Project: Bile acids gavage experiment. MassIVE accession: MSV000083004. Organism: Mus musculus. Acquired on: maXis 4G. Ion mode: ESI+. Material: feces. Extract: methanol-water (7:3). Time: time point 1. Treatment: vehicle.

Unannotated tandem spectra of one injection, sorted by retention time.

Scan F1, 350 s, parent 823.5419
151.0773 [0.04] 337.2356 [0.08] 357.2780 [0.13] 397.3117 [0.05] 413.2587 [0.09] 415.2812 [0.18] 415.3210 [0.04] 416.2846 [0.11] 429.2643 [0.13] 430.2019 [0.05] 430.2620 [0.06] 431.2770 [1.00] 432.2776 [0.27] 447.2889 [0.04] 449.2475 [0.06] 449.2857 [0.06] 465.2568 [0.05] 467.2671 [0.06] 805.5197 [0.08] 821.5275 [0.08] 823.5435 [0.62]

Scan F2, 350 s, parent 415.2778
93.0753 [0.25] 95.0912 [0.14] 105.0722 [0.24] 107.0890 [0.33] 109.1046 [0.18] 119.0882 [0.26] 121.1053 [0.33] 131.0887 [0.27] 133.1024 [0.18] 134.1077 [0.17] 135.1221 [0.41] 147.1185 [0.68] 149.1367 [0.15] 161.1314 [0.23] 175.1472 [0.17] 187.1522 [0.27] 201.1673 [0.22] 207.1415 [0.14] 261.1833 [0.17] 357.2792 [0.37] 413.2629 [1.00] 415.2760 [0.58]

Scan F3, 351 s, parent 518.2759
129.0721 [0.06] 135.1219 [0.08] 161.1372 [0.07] 395.2271 [0.14] 413.2361 [0.74] 414.2378 [0.13] 429.2288 [0.17] 431.2475 [0.78] 432.2499 [0.25] 433.2482 [0.06] 447.2374 [0.27] 448.2494 [0.16] 449.2548 [1.00] 450.2591 [0.17] 465.2509 [0.26] 466.2508 [0.12] 467.2719 [0.50] 468.2687 [0.08] 495.2629 [0.07] 499.3380 [0.06] 515.3480 [0.09] 516.3543 [0.08]

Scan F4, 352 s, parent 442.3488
85.0331 [0.97] 86.0382 [0.10] 95.0898 [0.18] 107.0885 [0.08] 109.1047 [0.21] 121.1053 [0.08] 123.1219 [0.06] 133.1050 [0.07] 135.1193 [0.07] 144.1048 [0.34] 145.1076 [0.08] 147.1145 [0.08] 149.1330 [0.16] 161.1348 [0.09] 175.1503 [0.06] 185.1373 [0.06] 189.1662 [0.10] 197.1304 [0.06] 263.2362 [0.06] 429.2289 [0.06] 430.2350 [0.07] 442.3492 [1.00]

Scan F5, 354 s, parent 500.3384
113.0664 [0.07] 123.0414 [0.08] 133.1043 [0.08] 135.1205 [0.09] 189.0741 [0.07] 189.1264 [0.07] 199.1475 [0.08] 218.1869 [0.07] 227.1559 [0.08] 237.1582 [0.07] 274.1080 [0.07] 319.2357 [0.12] 339.2306 [0.09] 413.2641 [0.08] 414.2714 [0.08] 447.2462 [0.12] 453.2516 [0.07] 459.3488 [0.08] 462.2647 [0.07] 497.3170 [0.10] 497.3546 [0.10] 500.3443 [1.00]

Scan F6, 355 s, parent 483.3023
97.0756 [0.06] 107.0568 [0.06] 135.0824 [0.06] 149.0955 [0.07] 159.1210 [0.07] 173.1312 [0.06] 187.1482 [0.09] 188.0736 [0.06] 189.1314 [0.10] 203.0553 [0.14] 209.1178 [0.09] 228.0477 [0.52] 229.0491 [0.13] 256.0413 [0.20] 274.0536 [0.08] 333.2379 [0.16] 337.2566 [0.07] 341.1316 [0.14] 353.1948 [0.06] 435.2466 [0.08] 466.3043 [0.06] 483.3025 [1.00]

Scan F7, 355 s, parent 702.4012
229.1548 [0.09] 287.1720 [0.09] 333.1761 [1.00] 334.1818 [0.14] 357.2740 [0.04] 360.1872 [0.06] 384.2373 [0.05] 446.2617 [0.06] 474.2568 [0.11] 475.2590 [0.08]

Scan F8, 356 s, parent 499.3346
109.0854 [0.07] 147.0816 [0.07] 147.1189 [0.08] 158.1023 [0.07] 161.1182 [0.07] 165.0971 [0.13] 173.1318 [0.07] 175.1514 [0.08] 180.0987 [0.08] 185.1331 [0.13] 191.1449 [0.07] 197.0747 [0.07] 201.1627 [0.07] 206.1503 [0.07] 211.1424 [0.08] 223.1472 [0.09] 227.1706 [0.07] 235.1535 [0.07] 325.2840 [0.07] 427.1972 [0.15] 497.3061 [0.20] 499.3375 [1.00]

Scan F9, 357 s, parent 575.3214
116.0745 [0.08] 124.1153 [0.06] 158.0985 [0.11] 172.1169 [0.09] 206.0981 [0.11] 229.1555 [0.08] 271.1795 [1.00] 272.1814 [0.16] 299.1745 [0.34] 300.1776 [0.10] 319.1811 [0.19] 347.1754 [0.05] 412.2601 [0.09]

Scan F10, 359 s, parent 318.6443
133.1051 [0.07] 145.1007 [0.07] 147.1175 [0.07] 159.1157 [0.06] 165.0921 [0.14] 185.1409 [0.07] 199.1491 [0.07] 202.0155 [0.06] 210.0476 [0.07] 213.1654 [0.06] 228.0522 [0.12] 238.0388 [0.18] 246.0055 [0.23] 254.0326 [0.07] 254.2007 [0.07] 256.0477 [0.33] 264.0161 [0.29] 265.0133 [0.05] 282.0273 [1.00] 283.0316 [0.15] 284.0299 [0.07] 300.0389 [0.24]

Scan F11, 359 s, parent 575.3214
97.1052 [0.04] 116.0740 [0.07] 124.1185 [0.07] 158.0973 [0.09] 162.0563 [0.04] 172.1191 [0.18] 206.1010 [0.09] 229.1649 [0.05] 271.1800 [1.00] 272.1826 [0.20] 282.0280 [0.04] 283.0475 [0.05] 295.1558 [0.04] 299.1782 [0.30] 300.1753 [0.05] 319.1826 [0.21] 320.1860 [0.06] 347.1739 [0.07] 348.1703 [0.04] 373.1993 [0.05] 412.2563 [0.05]

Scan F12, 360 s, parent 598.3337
146.0629 [0.09] 162.0569 [0.95] 163.0599 [0.10] 180.1040 [0.12] 190.0503 [0.68] 191.0547 [0.05] 208.0608 [1.00] 209.0643 [0.11] 245.1517 [0.05] 337.2507 [0.08] 355.2602 [0.47] 356.2648 [0.12] 462.2633 [0.05]

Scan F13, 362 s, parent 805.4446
177.0905 [0.06] 185.1234 [0.04] 208.0412 [0.06] 351.1908 [0.05] 355.2554 [0.08] 356.2657 [0.04] 391.2403 [0.05] 393.2618 [0.11] 413.2599 [0.08] 414.2781 [0.07] 415.2896 [0.08] 422.1542 [0.04] 437.1908 [1.00] 438.1940 [0.27] 467.1865 [0.08] 479.2530 [0.04] 488.3131 [0.04] 493.2390 [0.04] 532.5361 [0.04] 620.2889 [0.05] 636.2686 [0.05] 803.4669 [0.04]

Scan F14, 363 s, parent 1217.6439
208.0582 [0.24] 209.0624 [0.04] 580.3339 [0.05] 581.3303 [0.05] 598.3412 [0.07] 618.2276 [0.04] 620.3173 [1.00] 621.3208 [0.30] 622.3162 [0.08]

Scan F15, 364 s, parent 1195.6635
162.0545 [0.05] 192.0668 [0.05] 208.0617 [1.00] 209.0667 [0.11] 355.2627 [0.05] 562.3219 [0.05] 580.3257 [0.11] 581.3309 [0.07] 582.3312 [0.04] 598.3371 [0.17] 620.3208 [0.07]

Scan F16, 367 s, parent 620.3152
148.0071 [0.25] 148.0739 [0.06] 202.0836 [0.10] 230.0420 [1.00] 231.0479 [0.12] 313.1627 [0.06] 315.1694 [0.09] 331.9478 [0.08] 359.2399 [0.07] 393.9673 [0.06] 395.2544 [0.08] 413.2659 [0.30] 455.9869 [0.06] 475.9892 [0.07] 477.9868 [0.11] 484.2504 [0.13] 502.2556 [0.16] 520.2551 [0.11] 540.0009 [0.23] 540.2711 [0.06] 558.0165 [0.06] 620.3101 [0.42]

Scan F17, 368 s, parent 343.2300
93.0777 [0.30] 95.0932 [0.42] 107.0530 [0.76] 107.0890 [0.67] 121.1028 [0.39] 124.0786 [0.28] 135.1186 [0.29] 161.0154 [0.27] 161.1316 [0.48] 163.0397 [0.26] 165.0229 [0.54] 179.0435 [0.32] 181.0491 [1.00] 223.1447 [0.37] 247.0798 [0.41] 261.0966 [0.42] 287.0961 [0.61] 297.1541 [0.26] 311.7316 [0.27] 325.2257 [0.89] 326.2204 [0.28] 335.1874 [0.65]

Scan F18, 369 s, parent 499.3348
109.0332 [0.03] 109.1003 [0.02] 126.0286 [0.04] 149.1376 [0.03] 165.1613 [0.02] 174.0975 [0.02] 195.0024 [0.07] 198.9778 [0.02] 211.1543 [0.02] 262.1984 [0.02] 283.2391 [0.02] 320.2367 [0.03] 357.2826 [0.03] 399.2556 [0.05] 414.2489 [0.03] 431.2474 [0.04] 449.2552 [0.05] 479.3063 [0.04] 497.2583 [0.05] 497.3258 [0.12] 497.3586 [0.24] 499.3373 [1.00]

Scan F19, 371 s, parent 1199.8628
415.2796 [0.78] 416.2832 [0.20] 433.2900 [0.11] 608.4180 [0.06] 608.9208 [0.05] 807.5731 [1.00] 808.5757 [0.68] 809.5785 [0.17]

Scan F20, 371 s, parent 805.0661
357.2764 [0.23] 358.2800 [0.06] 375.2873 [0.08] 410.3245 [0.15] 411.3276 [0.04] 415.2794 [1.00] 416.2831 [0.18] 433.2903 [0.18] 608.4182 [0.26] 608.9205 [0.24] 609.4218 [0.09]

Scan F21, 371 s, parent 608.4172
339.2660 [0.06] 357.2768 [1.00] 358.2806 [0.28] 449.2530 [0.08] 467.2667 [0.06] 608.4199 [0.05]

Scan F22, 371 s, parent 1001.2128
357.2769 [0.05] 608.4185 [1.00] 608.9199 [0.81] 609.4200 [0.33] 609.9243 [0.09] 804.5640 [0.13] 805.0665 [0.13] 805.5707 [0.09]

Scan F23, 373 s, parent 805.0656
357.2765 [0.17] 358.2800 [0.05] 375.2872 [0.06] 410.3239 [0.11] 415.2789 [1.00] 416.2829 [0.17] 433.2897 [0.16] 608.4179 [0.25] 608.9194 [0.23] 609.4199 [0.10]

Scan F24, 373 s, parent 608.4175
339.2654 [0.05] 357.2766 [1.00] 358.2803 [0.26] 412.2703 [0.04] 449.2532 [0.10] 467.2659 [0.07] 608.4159 [0.07]

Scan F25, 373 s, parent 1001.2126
357.2784 [0.10] 608.4181 [1.00] 608.9199 [0.72] 609.4222 [0.46] 609.9241 [0.11] 610.4117 [0.04] 613.2859 [0.05] 785.5875 [0.05] 804.5693 [0.14] 805.0712 [0.18] 805.5714 [0.08] 823.5284 [0.05] 824.5370 [0.04]

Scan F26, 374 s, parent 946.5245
116.0725 [0.19] 229.1545 [0.30] 263.1364 [1.00] 315.1671 [0.28] 412.2239 [0.52] 413.2291 [0.17] 428.2466 [0.24] 462.2431 [0.33] 525.2993 [0.38] 541.3427 [0.26] 569.3287 [0.40] 570.3257 [0.20] 577.2965 [0.42] 578.3025 [0.31] 603.3105 [0.23] 684.3859 [0.25] 716.3914 [0.53] 717.3964 [0.32] 718.3703 [0.24] 831.4551 [0.52] 832.4587 [0.26] 946.5290 [0.24]

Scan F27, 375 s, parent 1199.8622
413.2641 [0.69] 414.2665 [0.19] 415.2793 [1.00] 416.2829 [0.25] 419.1821 [0.05] 433.2890 [0.17] 434.2957 [0.04] 805.5568 [0.10] 806.5610 [0.05] 807.5734 [0.82] 808.5771 [0.43] 809.5782 [0.11]

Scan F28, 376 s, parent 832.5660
182.1319 [0.06] 244.1252 [0.07] 247.1759 [0.06] 299.2582 [0.85] 300.2592 [0.18] 357.2686 [0.23] 358.2852 [0.06] 379.2248 [0.17] 382.2287 [0.07] 393.2617 [0.08] 415.2757 [0.06] 422.2613 [0.30] 437.1940 [0.19] 437.2638 [0.39] 438.2623 [0.10] 440.2762 [1.00] 441.2720 [0.23] 442.2785 [0.09] 443.1751 [0.08] 443.3037 [0.12] 824.5303 [0.07] 830.5672 [0.13]

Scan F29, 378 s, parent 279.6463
86.1053 [0.11] 95.0914 [0.09] 104.1111 [0.20] 107.0903 [0.18] 109.1048 [0.17] 125.0011 [0.46] 131.0056 [0.09] 133.1080 [0.10] 148.1230 [0.08] 172.9562 [0.09] 180.9592 [0.09] 181.0264 [0.08] 184.0744 [1.00] 190.9645 [0.21] 206.1341 [0.08] 216.9815 [0.32] 221.0860 [0.09] 228.9778 [0.08] 240.0972 [0.18] 249.1170 [0.08] 257.1063 [0.08] 261.1102 [0.10]

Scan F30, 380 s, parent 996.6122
192.0655 [0.13] 582.3442 [0.05] 584.3448 [0.04] 604.3227 [1.00] 605.3279 [0.41] 606.3232 [0.07]

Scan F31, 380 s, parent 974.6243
192.0669 [1.00] 193.0695 [0.11] 355.2608 [0.11] 356.2662 [0.05] 373.2664 [0.04] 500.2666 [0.05] 543.3618 [0.05] 561.3589 [0.06] 579.3793 [0.04] 580.3749 [0.04] 582.3404 [0.11] 604.3217 [0.21] 605.3242 [0.06]

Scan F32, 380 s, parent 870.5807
216.0615 [0.06] 337.2717 [0.45] 338.2791 [0.12] 357.2778 [0.05] 393.2613 [0.07] 417.2363 [0.07] 460.2814 [0.29] 461.2758 [0.04] 478.2889 [1.00] 479.2931 [0.33] 481.2052 [0.04] 499.3392 [0.05] 501.3484 [0.06]

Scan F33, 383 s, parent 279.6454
86.1012 [0.10] 104.1105 [0.29] 112.9943 [0.18] 125.0028 [0.16] 131.0042 [0.12] 136.9331 [0.06] 149.0149 [0.16] 154.9432 [0.06] 162.9481 [0.06] 163.0146 [0.05] 167.0251 [0.08] 172.9527 [0.08] 184.0742 [1.00] 185.0770 [0.06] 190.9636 [0.18] 192.9573 [0.05] 198.9679 [0.14] 210.9668 [0.08] 216.9782 [0.37] 228.9773 [0.16] 240.0999 [0.09] 258.0398 [0.04]

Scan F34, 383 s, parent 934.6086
104.1113 [0.16] 483.2443 [0.11] 542.3196 [1.00] 543.3224 [0.29] 544.3273 [0.05]

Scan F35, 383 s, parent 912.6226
104.1115 [0.13] 184.0738 [0.09] 483.2501 [0.04] 520.3379 [1.00] 521.3427 [0.29] 522.3423 [0.05] 542.3192 [0.22] 543.3283 [0.08]

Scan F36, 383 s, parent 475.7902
104.1119 [0.88] 177.0871 [0.13] 184.0734 [1.00] 240.0983 [0.71] 280.1458 [0.74] 289.1577 [0.31] 306.2788 [0.29] 337.2058 [0.68] 337.2751 [0.63] 413.2331 [0.21] 414.2213 [0.13] 415.2787 [0.23] 431.2494 [0.56] 432.2625 [0.13] 447.2441 [0.23] 449.2569 [0.96] 450.2549 [0.23] 455.1772 [0.17] 467.2625 [0.40] 473.1955 [0.36] 473.3238 [0.24] 475.7896 [0.16]

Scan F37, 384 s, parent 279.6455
86.1031 [0.13] 93.0749 [0.07] 95.0911 [0.08] 104.1113 [0.46] 112.9950 [0.17] 125.0039 [0.24] 131.0075 [0.08] 136.9340 [0.07] 149.0182 [0.12] 154.9456 [0.15] 167.0287 [0.09] 172.9529 [0.16] 181.0268 [0.07] 184.0756 [1.00] 190.9639 [0.28] 198.9688 [0.10] 210.9691 [0.07] 216.9783 [0.45] 228.9784 [0.27] 240.1008 [0.09] 246.9880 [0.09] 271.1214 [0.09]

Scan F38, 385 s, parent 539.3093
104.1116 [0.51] 483.2460 [1.00] 484.2447 [0.08] 537.3178 [0.04]

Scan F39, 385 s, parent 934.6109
104.1116 [0.20] 483.2485 [0.11] 484.2562 [0.04] 520.3377 [0.05] 542.2526 [0.06] 542.3212 [1.00] 543.3276 [0.23] 544.3325 [0.10]

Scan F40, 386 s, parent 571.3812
137.0625 [0.10] 143.0867 [0.08] 168.1779 [0.15] 180.1054 [0.08] 184.0750 [0.21] 189.1245 [0.09] 202.1596 [0.58] 251.1796 [0.07] 280.1453 [0.08] 313.2738 [0.27] 315.2419 [1.00] 316.2435 [0.23] 333.1649 [0.08] 343.2367 [0.22] 344.2387 [0.10] 353.2688 [0.08] 355.2690 [0.08] 356.2663 [0.14] 431.2491 [0.14] 447.2351 [0.11] 449.2546 [0.20] 456.3194 [0.07]

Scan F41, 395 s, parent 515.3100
86.1020 [0.04] 104.1107 [0.59] 146.9844 [0.06] 313.2707 [0.08] 459.2458 [1.00] 460.2465 [0.06] 478.3291 [0.05]

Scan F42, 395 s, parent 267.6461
86.1032 [0.11] 98.9884 [0.05] 104.1098 [0.27] 112.9976 [0.21] 118.9273 [0.05] 131.0044 [0.25] 136.9300 [0.05] 149.0121 [0.09] 172.9548 [0.12] 180.9566 [0.08] 184.0740 [1.00] 185.0787 [0.07] 190.9637 [0.25] 192.9605 [0.05] 198.9700 [0.29] 208.0085 [0.05] 216.9804 [0.44] 228.9828 [0.16] 231.0928 [0.05] 240.0291 [0.09] 244.0222 [0.12] 254.9938 [0.08]

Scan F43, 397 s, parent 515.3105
104.1116 [0.58] 146.9828 [0.12] 184.0749 [0.04] 313.2708 [0.12] 449.2632 [0.04] 459.2474 [1.00] 460.2557 [0.04] 513.3059 [0.08] 513.3445 [0.06]

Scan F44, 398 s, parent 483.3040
104.1134 [0.08] 126.0237 [0.12] 152.1058 [0.07] 184.0747 [0.07] 193.0900 [0.08] 194.1231 [0.07] 201.1713 [0.07] 229.0423 [0.07] 257.2168 [0.09] 308.2966 [0.18] 333.2420 [0.19] 334.2440 [0.10] 335.1831 [0.08] 339.2798 [0.09] 358.2657 [0.12] 365.2381 [0.06] 411.3530 [0.06] 427.1940 [0.09] 437.2607 [0.11] 440.2714 [0.11] 481.3320 [0.20] 483.3014 [1.00]

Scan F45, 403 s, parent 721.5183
177.0584 [0.06] 184.0762 [0.09] 349.2195 [0.06] 350.2337 [0.04] 351.2477 [1.00] 352.2522 [0.12] 353.2563 [0.04] 391.2433 [0.18] 393.2577 [0.80] 394.2637 [0.20] 395.2726 [0.04] 719.4444 [0.04]

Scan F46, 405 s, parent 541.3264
86.1022 [0.05] 104.1108 [0.53] 146.9834 [0.08] 339.2836 [0.08] 485.2604 [1.00] 486.2651 [0.14] 539.3141 [0.15]

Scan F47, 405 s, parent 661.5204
109.1031 [0.07] 145.1040 [0.04] 175.1494 [0.05] 179.1418 [0.04] 187.1372 [0.04] 243.2096 [0.09] 261.2204 [0.21] 262.2225 [0.07] 279.2310 [1.00] 280.2336 [0.17] 297.2424 [0.26] 329.2805 [0.04]

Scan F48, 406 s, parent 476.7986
104.1123 [1.00] 125.0045 [0.24] 135.1170 [0.19] 149.0991 [0.18] 165.0918 [0.16] 176.9926 [0.34] 181.0260 [0.22] 184.0765 [0.85] 187.0442 [0.16] 219.0235 [0.14] 240.1018 [0.44] 315.2195 [0.15] 337.2671 [0.15] 339.2871 [0.22] 359.2826 [0.15] 407.2032 [0.14] 425.2179 [0.14] 425.3309 [0.20] 431.2456 [0.19] 433.2390 [0.15] 449.2522 [0.46] 467.2636 [0.20]

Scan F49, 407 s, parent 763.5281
184.0725 [0.39] 251.0946 [0.09] 279.2319 [0.10] 320.1618 [0.06] 323.0921 [0.06] 351.2435 [0.06] 391.2537 [0.08] 392.2471 [0.12] 393.1786 [0.07] 393.2048 [0.09] 393.2563 [1.00] 394.2634 [0.36] 395.2728 [0.13] 415.2747 [0.12] 465.2690 [0.09] 467.2600 [0.07] 518.4140 [0.07] 531.3470 [0.06] 561.3416 [0.06] 618.2368 [0.09] 761.3482 [0.12] 761.5247 [0.07]

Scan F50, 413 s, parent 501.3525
126.0051 [0.08] 127.0094 [0.06] 135.1176 [0.11] 147.1215 [0.13] 149.0983 [0.10] 178.1129 [0.06] 179.0786 [0.07] 189.1597 [0.09] 213.1173 [0.07] 219.0763 [0.06] 226.0460 [0.06] 251.1851 [0.06] 302.1777 [0.08] 313.2687 [0.08] 320.2333 [0.07] 353.1979 [0.06] 365.2070 [0.06] 434.9941 [0.06] 447.2494 [0.07] 462.2786 [0.06] 499.3713 [0.24] 501.3512 [1.00]

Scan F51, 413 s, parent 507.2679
95.0757 [0.06] 98.9870 [0.06] 104.1096 [0.31] 109.1065 [0.08] 124.0410 [0.07] 133.1049 [0.07] 139.1096 [0.06] 147.1176 [0.08] 176.9877 [0.05] 181.0291 [0.06] 184.0758 [1.00] 190.0875 [0.05] 195.0045 [0.21] 269.0408 [0.08] 313.2717 [0.08] 314.2693 [0.08] 327.2894 [0.06] 337.2043 [0.07] 439.1633 [0.05] 441.0801 [0.06] 492.3649 [0.07] 507.2706 [0.13]

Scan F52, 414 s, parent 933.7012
337.2031 [0.40] 338.2088 [0.09] 355.2140 [0.68] 356.2183 [0.14] 635.4532 [1.00] 636.4554 [0.38] 637.4620 [0.10]

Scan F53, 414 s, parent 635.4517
337.2034 [0.61] 338.2079 [0.15] 355.2129 [1.00] 356.2170 [0.15]

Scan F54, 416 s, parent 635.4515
95.0911 [0.06] 165.0938 [0.06] 205.1173 [0.05] 221.1489 [0.04] 263.0880 [0.04] 285.2097 [0.05] 321.2356 [0.05] 337.2037 [0.64] 338.2139 [0.14] 349.2410 [0.05] 353.1913 [0.05] 355.2150 [1.00] 356.2227 [0.18] 368.1794 [0.04] 415.2513 [0.04] 520.2761 [0.06] 536.2381 [0.07] 635.4433 [0.09]

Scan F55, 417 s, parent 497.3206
81.0768 [0.02] 93.0718 [0.02] 95.0923 [0.02] 104.1117 [0.05] 109.1057 [0.02] 137.1341 [0.02] 147.1165 [0.03] 148.0846 [0.02] 150.1178 [0.02] 159.1156 [0.02] 161.1428 [0.02] 179.1445 [0.02] 184.0750 [0.33] 185.0790 [0.02] 198.9741 [0.03] 224.1461 [0.02] 229.0750 [0.02] 246.1003 [0.02] 443.3096 [0.02] 463.2682 [0.02] 495.3113 [0.05] 497.3213 [1.00]

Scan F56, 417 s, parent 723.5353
86.1033 [0.09] 123.1195 [0.11] 135.1218 [0.14] 187.1556 [0.09] 195.1418 [0.08] 245.1578 [0.08] 261.2203 [0.20] 279.2312 [1.00] 280.2350 [0.32] 297.2422 [0.17] 315.2409 [0.08] 335.2311 [0.09] 352.2003 [0.09] 355.2677 [0.30] 369.2191 [0.08] 392.2856 [0.10] 393.2564 [0.12] 397.2955 [0.08] 421.2346 [0.09] 535.2366 [0.08] 720.4028 [0.16] 721.4092 [0.11]

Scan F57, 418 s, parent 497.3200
124.0426 [0.02] 135.1185 [0.02] 149.1316 [0.02] 155.0140 [0.02] 159.1196 [0.02] 166.0627 [0.02] 172.1354 [0.02] 177.1633 [0.02] 179.1009 [0.02] 184.0730 [0.25] 204.1788 [0.02] 229.1843 [0.02] 245.9874 [0.02] 280.9948 [0.02] 282.1859 [0.02] 320.1240 [0.02] 385.1902 [0.03] 441.3416 [0.02] 449.2031 [0.02] 495.2728 [0.02] 495.3177 [0.03] 497.3213 [1.00]

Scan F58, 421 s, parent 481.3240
145.1007 [0.05] 146.0106 [0.04] 149.0983 [0.05] 165.0875 [0.05] 184.0716 [0.04] 187.0350 [0.04] 197.0428 [0.04] 201.1664 [0.04] 203.1424 [0.04] 221.1373 [0.04] 224.0900 [0.04] 317.2449 [0.16] 337.2111 [0.06] 343.2216 [0.07] 351.1900 [0.04] 355.2112 [0.04] 355.2671 [0.06] 432.2598 [0.06] 437.2586 [0.10] 479.2915 [0.05] 479.3201 [0.07] 481.3255 [1.00]

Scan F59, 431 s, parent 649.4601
96.0848 [0.05] 107.0916 [0.05] 119.0945 [0.05] 123.0452 [0.05] 123.0869 [0.05] 136.1348 [0.05] 137.1386 [0.05] 160.9838 [0.08] 173.0971 [0.04] 195.0655 [0.05] 207.0176 [0.05] 207.1556 [0.05] 259.0125 [0.04] 282.1099 [0.05] 321.7137 [0.05] 335.2164 [0.10] 338.2401 [0.05] 353.2622 [0.05] 464.1769 [0.05] 535.2537 [0.06] 541.2639 [0.06] 649.4642 [1.00]

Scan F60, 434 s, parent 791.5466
147.0993 [0.08] 151.1559 [0.06] 175.0294 [0.06] 184.0736 [0.26] 277.2208 [0.06] 301.1512 [0.06] 317.2110 [0.15] 319.2203 [0.34] 320.2700 [0.07] 359.2933 [0.14] 383.3326 [0.10] 399.3068 [0.07] 411.2448 [0.07] 415.2396 [0.16] 415.2784 [0.16] 433.2593 [0.36] 451.2699 [1.00] 452.2769 [0.26] 453.2747 [0.09] 495.2397 [0.09] 524.3760 [0.10] 791.5514 [0.41]

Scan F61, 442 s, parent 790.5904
346.2723 [0.05] 466.3034 [0.10] 467.3118 [1.00] 468.3150 [0.32] 469.3216 [0.05]

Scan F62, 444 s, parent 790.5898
184.0754 [0.14] 346.2694 [0.07] 466.3023 [0.10] 467.3101 [1.00] 468.3125 [0.25] 469.3165 [0.05]

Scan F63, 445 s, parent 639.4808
331.2214 [0.05] 339.2170 [0.50] 340.2228 [0.14] 346.2660 [0.07] 357.2301 [1.00] 358.2376 [0.11] 359.2356 [0.04] 375.2411 [0.46] 376.2463 [0.08] 639.4830 [0.21]
